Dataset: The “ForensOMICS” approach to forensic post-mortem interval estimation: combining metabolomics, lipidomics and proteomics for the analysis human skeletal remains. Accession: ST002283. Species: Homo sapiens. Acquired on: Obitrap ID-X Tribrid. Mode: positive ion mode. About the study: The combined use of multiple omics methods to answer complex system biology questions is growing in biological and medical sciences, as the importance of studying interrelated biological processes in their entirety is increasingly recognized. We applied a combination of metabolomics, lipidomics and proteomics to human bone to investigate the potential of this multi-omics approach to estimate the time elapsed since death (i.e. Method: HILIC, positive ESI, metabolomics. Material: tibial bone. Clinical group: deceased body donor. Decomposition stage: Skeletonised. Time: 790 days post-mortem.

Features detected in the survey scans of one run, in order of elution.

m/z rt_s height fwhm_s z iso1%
524.0024 353 6.1e4 6 - -
543.3390 353 5.6e4 5 - -
924.6382 353 5.5e4 18 - -
749.5369 353 5.4e4 10 - -
445.7885 353 5.3e4 5 - -
492.3759 353 5.1e4 8 - -
908.0617 353 4.9e4 3 - -
639.9439 353 4.7e4 9 - -
602.9419 353 4.7e4 13 - -
663.4517 353 4.1e4 17 - -
163.1223 354 6.8e4 10 - -
614.4815 354 4.8e4 9 - -
946.6513 354 4.5e4 4 - -
313.1495 354 2.5e5 6 - -
480.4244 354 6.6e4 16 - -
261.1299 354 5.9e4 5 - -
279.1692 354 4.3e4 5 - -
717.5205 354 4.2e4 11 - -
430.2636 354 4.2e4 9 - -
358.2073 354 3.9e4 9 - -
335.1314 355 2.0e5 6 - -
822.0692 355 1.1e5 14 - -
130.0970 355 2.0e5 3 - -
578.0765 355 1.8e5 53 - -
721.5043 355 1.1e5 12 1 67
708.5090 355 6.5e4 29 - -
757.0331 355 4.3e4 6 - -
282.1439 355 4.1e4 5 - -
166.0717 355 3.9e4 6 - -
386.2028 356 9.4e4 13 - -
198.1229 356 4.8e4 6 - -
120.0551 357 6.5e4 5 - -
727.5250 357 5.4e4 4 - -
176.1023 359 5.7e4 6 - -
201.1338 359 6.6e4 6 - -
173.4602 360 1.9e5 5 - -
364.1494 360 1.2e5 12 - -
231.1443 361 9.8e4 6 - -
569.0673 361 6.0e4 3 - -
651.4534 361 5.6e4 10 - -
